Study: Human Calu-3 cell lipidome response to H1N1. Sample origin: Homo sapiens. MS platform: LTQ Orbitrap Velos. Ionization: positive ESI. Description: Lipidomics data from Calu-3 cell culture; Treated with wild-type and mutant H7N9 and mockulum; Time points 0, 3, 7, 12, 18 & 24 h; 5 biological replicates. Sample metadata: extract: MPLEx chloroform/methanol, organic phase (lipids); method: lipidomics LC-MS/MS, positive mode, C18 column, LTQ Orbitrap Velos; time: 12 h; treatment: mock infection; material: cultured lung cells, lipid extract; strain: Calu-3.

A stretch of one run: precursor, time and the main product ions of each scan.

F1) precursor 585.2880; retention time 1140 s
strong (>30%): 356.1683 567.4742 568.4532
medium (5-30%): 220.1334 283.3524 357.1602 371.4004 525.2892 527.2815 529.1749 540.4055 549.3425 566.3735 576.6141

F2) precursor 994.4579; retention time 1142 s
strong (>30%): 505.2314 585.9686 642.4189 766.5353 889.4819 899.8286 908.7472 909.5779 952.3944 975.9655 976.8033 986.1710
medium (5-30%): 853.5515 854.5627

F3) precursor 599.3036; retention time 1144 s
strong (>30%): 581.4915
medium (5-30%): 246.9175 273.1859 384.2914 397.2673 417.1248 423.3185 505.5800 514.0404 518.0093 528.0582 539.3073 541.2776 543.2798

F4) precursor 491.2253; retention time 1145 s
strong (>30%): 435.1593 491.2216
medium (5-30%): 378.0947 379.0969 434.1570
weak (<5%): 117.0104 184.0730 263.0193 321.0300 322.0332 323.0341 377.0886 433.1510 450.8946

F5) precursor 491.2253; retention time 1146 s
strong (>30%): 435.1539
medium (5-30%): 377.1285 378.1501 379.0984 434.1822
weak (<5%): 433.3439 435.8507 473.3617 475.0849

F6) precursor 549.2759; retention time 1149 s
strong (>30%): 443.2879 444.4091 462.4638 530.4649 531.3937
medium (5-30%): 208.0575 433.1842 461.3126 489.3960 493.2043 506.2032 532.2538 540.5467 542.2909

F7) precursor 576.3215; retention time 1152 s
strong (>30%): 433.1164
medium (5-30%): 489.2896 516.1053 531.2348 558.5518 559.4274
weak (<5%): 251.1594 413.3871 517.3089 520.3004 523.2019 540.4079 541.3890 557.4839

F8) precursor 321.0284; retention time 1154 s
strong (>30%): 146.9748 240.9855
medium (5-30%): 165.0283 174.9659 223.0292 238.9962 254.9623
weak (<5%): 128.9766 159.0709

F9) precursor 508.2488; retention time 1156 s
strong (>30%): 367.2917
medium (5-30%): 421.2822 453.2480 490.4261 491.2149
weak (<5%): 321.1094 397.1546 448.4825 452.3347 463.0515

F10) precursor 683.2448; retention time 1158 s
strong (>30%): 195.0134 627.4233
medium (5-30%): 384.2439 452.4684 464.3098 563.6992 598.1718 620.1600 623.3680 639.4469 647.2416 664.5460 665.3920 674.3724

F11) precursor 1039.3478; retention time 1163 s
strong (>30%): 495.0751 513.0850 927.2209
medium (5-30%): 479.0442

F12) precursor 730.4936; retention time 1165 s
strong (>30%): 242.2149 674.3810 712.1271 712.9177 713.6057
medium (5-30%): 183.9727 301.2802 511.2246 521.4460 540.2465 625.2128 645.1812 686.7687 695.4314

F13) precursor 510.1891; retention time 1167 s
strong (>30%): 454.1590 492.3898
medium (5-30%): 184.0575 272.2510 321.1091 322.1138 335.2812 336.2402 338.3012 369.2586 398.1197 453.2411 480.2419 493.4003

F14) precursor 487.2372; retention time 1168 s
strong (>30%): 235.0818 281.0560
medium (5-30%): 217.0500 431.1936

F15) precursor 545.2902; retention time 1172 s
strong (>30%): 487.2589
medium (5-30%): 485.2423 527.4558
weak (<5%): 283.2388 486.4368 489.2586 526.7160 528.4124

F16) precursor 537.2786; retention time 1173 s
strong (>30%): 295.1100 399.1885
medium (5-30%): 167.0135 193.0167 297.1370 313.1162 321.1224 417.1695 504.0966 519.2903 520.1628
weak (<5%): 223.0010 309.1455 311.1495

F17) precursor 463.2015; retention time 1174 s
strong (>30%): 193.0621 257.0337 463.2005
medium (5-30%): 161.0360 163.0518 177.0673 179.0467 211.0727 431.1750
weak (<5%): 165.0674 197.0571 243.0179 311.1400 367.2035

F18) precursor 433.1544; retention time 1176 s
strong (>30%): 98.9842 433.1529
medium (5-30%): 208.9528 210.9499 244.9975 321.0283 377.0911
weak (<5%): 117.0100 147.1162 212.9465 222.9766 320.9183 322.9158

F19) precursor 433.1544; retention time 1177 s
strong (>30%): 320.9317 322.9056 377.0982
medium (5-30%): 210.9431 318.9004 415.2589 424.8743
weak (<5%): 208.9815 245.1082 279.1409 322.0297 335.1759 416.3020

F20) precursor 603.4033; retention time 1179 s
strong (>30%): 500.3792 545.4556 547.3703 585.3467
medium (5-30%): 265.2632 348.0005 464.3120 518.2443 543.1716 546.2272 558.9070 586.3636 591.1226 594.6529

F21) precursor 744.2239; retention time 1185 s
strong (>30%): 184.0729 659.1577
medium (5-30%): 324.9894 328.9588 603.0942
weak (<5%): 104.1076 124.9996 269.2487 388.0310 445.2714

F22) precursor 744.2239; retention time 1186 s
strong (>30%): 717.2104
medium (5-30%): 641.2872 659.2548 684.5720 686.3077 725.6826 726.6379 727.5618
weak (<5%): 184.0724 504.4170 657.5027 683.3569 685.4640 716.4209

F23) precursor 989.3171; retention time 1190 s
strong (>30%): 525.1503 526.1688 527.1254
weak (<5%): 495.2301

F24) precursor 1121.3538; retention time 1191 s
strong (>30%): 659.1589
medium (5-30%): 163.0516 165.0309 193.0620 324.9894 471.0030 603.0962
weak (<5%): 161.0363 179.0464 257.0341 306.9793 377.0206 422.9828 567.1562

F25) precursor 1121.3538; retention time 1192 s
strong (>30%): 659.1720
medium (5-30%): 1089.3816
weak (<5%): 673.3159

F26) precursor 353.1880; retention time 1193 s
strong (>30%): 215.0775 297.1175 335.2407
medium (5-30%): 83.0481 159.0720 185.0386 187.1403 205.0683 223.0818 287.3346
weak (<5%): 241.0829 279.2392 293.2472 320.2350

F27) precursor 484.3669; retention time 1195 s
strong (>30%): 104.0880 105.1306 467.4818
medium (5-30%): 106.1012 423.2152 424.2648 425.1643 465.5681 466.3644
weak (<5%): 168.0281 184.0393 233.0656 446.9899 449.2744

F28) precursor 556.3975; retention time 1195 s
strong (>30%): 104.1070 556.3961
medium (5-30%): 184.0730

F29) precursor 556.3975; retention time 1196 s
strong (>30%): 415.3864 497.3678 538.3456 539.4372
medium (5-30%): 184.1212 371.1846 426.3195 451.4117 469.3397 471.9862 496.1808 498.3824 500.2832 547.6771

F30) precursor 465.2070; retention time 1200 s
strong (>30%): 193.0620 257.0334 258.0369 259.0380 465.2036
medium (5-30%): 161.0357 163.0516 164.0549 177.0673 179.0463 194.0655 195.0669 211.0731 213.0521

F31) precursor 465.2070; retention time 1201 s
strong (>30%): 257.0271 258.0367 259.0458
medium (5-30%): 213.0059 242.9955 387.2980 405.1454 409.1252 433.1892 446.3556 447.3009
weak (<5%): 193.0741 408.1238 448.1971

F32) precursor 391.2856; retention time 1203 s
strong (>30%): 279.1815 391.2845
medium (5-30%): 149.1161 183.0142 215.0601 331.3470 335.0517 345.2834 373.1646 375.1823
weak (<5%): 134.9815 197.2165 270.9825 379.0245

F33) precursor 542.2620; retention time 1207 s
strong (>30%): 209.1515 367.1691 525.2640
medium (5-30%): 215.0253 283.1516 297.0780 311.0591 524.5078
weak (<5%): 125.0579 139.0921 153.0899 269.1064 303.2617 461.3452

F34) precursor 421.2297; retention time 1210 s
strong (>30%): 266.2843 365.1667
medium (5-30%): 267.2876 309.1040

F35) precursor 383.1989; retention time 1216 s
strong (>30%): 327.1528 383.1992
medium (5-30%): 159.0246 215.1011 283.2189 297.0980 323.2103 353.1650
weak (<5%): 163.1565 195.1022 223.0254 225.0634 241.0852 365.3152

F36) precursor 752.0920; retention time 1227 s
strong (>30%): 735.0203
medium (5-30%): 171.0053 653.5411 733.7538
weak (<5%): 654.6050 666.3765 691.3258 735.7819

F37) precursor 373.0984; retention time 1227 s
strong (>30%): 283.2628 284.2664 287.0066 357.0677
medium (5-30%): 187.0956 285.0097 286.0096 373.0963
weak (<5%): 111.0431 223.0511 241.0630 246.9616 268.9958 336.6794

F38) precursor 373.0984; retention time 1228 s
strong (>30%): 283.2127 357.0084
medium (5-30%): 284.2304 355.2502
weak (<5%): 187.1505 313.3118

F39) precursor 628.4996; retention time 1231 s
strong (>30%): 415.2567 611.5026
medium (5-30%): 610.4333
weak (<5%): 177.1069 285.2123 341.3846 342.3517 373.1118 523.6258 525.3784 569.3174 570.2362 612.1307

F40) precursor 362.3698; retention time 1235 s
strong (>30%): 120.0888 362.3691
medium (5-30%): 119.0856 121.0922 241.2719 242.2747
weak (<5%): 240.2684 243.2875 244.2910

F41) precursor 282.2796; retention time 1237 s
strong (>30%): 264.2053 265.1878
medium (5-30%): 114.0135 136.0885 173.2040 211.1724 240.2734
weak (<5%): 79.0772 149.0897 162.1707 221.1851 224.9559 226.2395 253.1377

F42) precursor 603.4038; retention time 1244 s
strong (>30%): 267.1995 341.2375 543.2479 544.3067 545.3395 567.6626 585.3700 594.1452
medium (5-30%): 265.2928 319.3170 487.4479 518.1822 529.1833 586.2337

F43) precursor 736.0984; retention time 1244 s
strong (>30%): 184.0729
medium (5-30%): 135.0796 185.0774 191.1425 192.1455
weak (<5%): 123.0091 133.0885 193.1476 215.8921 222.9618 239.2438 546.2596 618.6371

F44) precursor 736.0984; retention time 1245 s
strong (>30%): 679.4889 718.9502
medium (5-30%): 184.0355 637.4683 650.7056 651.3212 675.5906 678.4635 691.4138 693.3113 694.5205 701.0713 717.3754 719.6318

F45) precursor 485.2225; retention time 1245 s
strong (>30%): 176.9920 443.2523
medium (5-30%): 120.9661 223.0514 224.0547 272.2085 279.1142 280.1180 363.2869 429.1580 430.1620
weak (<5%): 117.0100 145.9977 195.0023

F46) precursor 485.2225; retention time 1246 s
strong (>30%): 443.2430
medium (5-30%): 425.2190 429.1574 430.1914
weak (<5%): 332.2801 444.2427 445.1880 468.3718

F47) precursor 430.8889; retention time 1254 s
strong (>30%): 318.9412 320.8627
medium (5-30%): 208.9240 210.9232 311.2717 413.2448
weak (<5%): 309.2453 312.3422 342.9960 371.2513 375.2499 412.3384

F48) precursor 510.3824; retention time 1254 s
strong (>30%): 104.1070 105.1103 510.3833
medium (5-30%): 124.9996 184.0730 185.0766 311.2943 338.3051
weak (<5%): 106.1106 186.0772 449.2371

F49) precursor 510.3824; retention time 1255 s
strong (>30%): 311.3309 338.3436 430.2922 449.2267 451.9668 492.3961
medium (5-30%): 104.1099 184.0019 352.1623 433.3676 450.2943 461.3032 465.3170 493.2412

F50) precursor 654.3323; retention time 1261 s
strong (>30%): 598.3997 637.4581
medium (5-30%): 412.2924 450.0949 463.2591 542.2561 556.9126 588.2514 597.0025 610.6716 612.2352 636.8343 643.1427 644.9623

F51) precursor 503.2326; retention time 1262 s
strong (>30%): 377.1249 433.2158 447.2415
medium (5-30%): 281.1438 353.2586 390.2223 415.1145 444.2492 461.3364
weak (<5%): 176.2147

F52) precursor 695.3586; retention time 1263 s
strong (>30%): 610.3433 686.2575
medium (5-30%): 175.1607 241.8074 346.3425 385.8343 398.3499 440.4639 505.2692 612.0227 649.0352 658.8812 667.5966 687.1230

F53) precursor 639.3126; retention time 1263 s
strong (>30%): 527.1857 583.2484
medium (5-30%): 394.0892 395.0916 526.1829 582.2455 639.3109
weak (<5%): 337.0234 338.0266 339.0287 393.0860 470.1197 471.1240 525.1752

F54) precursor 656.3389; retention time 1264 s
strong (>30%): 639.2892
medium (5-30%): 315.9374 534.2241 546.6564 566.3203 593.5768 596.2911 600.5405 614.0524 629.4495 633.8781 638.1893 641.3246 647.0048

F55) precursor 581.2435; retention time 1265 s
strong (>30%): 525.1816 581.2448
medium (5-30%): 219.1750 337.0247 393.0877 469.1193 526.1849
weak (<5%): 147.1173 239.0475 295.1106 338.0282 394.0913 470.1225 527.1888

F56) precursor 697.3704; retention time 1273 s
strong (>30%): 581.2417
medium (5-30%): 393.0870 469.0959 525.1833 637.3018 659.2888
weak (<5%): 153.8884 292.3318 344.8306 527.4724 530.2927 553.6865 667.9885

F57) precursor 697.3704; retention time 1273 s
strong (>30%): 637.3915
medium (5-30%): 439.3386 508.5845 513.5927 636.7520 659.3829 660.4536 683.2581
weak (<5%): 338.3488 384.6945

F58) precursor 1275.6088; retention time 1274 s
strong (>30%): 637.3350 638.3314 639.4280
medium (5-30%): 526.0265 581.4432 582.2997 583.4153
weak (<5%): 525.3171

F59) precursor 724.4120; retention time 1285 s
strong (>30%): 327.2822 618.4705 666.1996 677.5957 706.5149
medium (5-30%): 329.3381 536.0396 662.3701

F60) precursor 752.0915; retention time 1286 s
strong (>30%): 735.0420
medium (5-30%): 170.9954 697.1812
weak (<5%): 304.3200 653.4695 717.8586 734.1200 736.4407
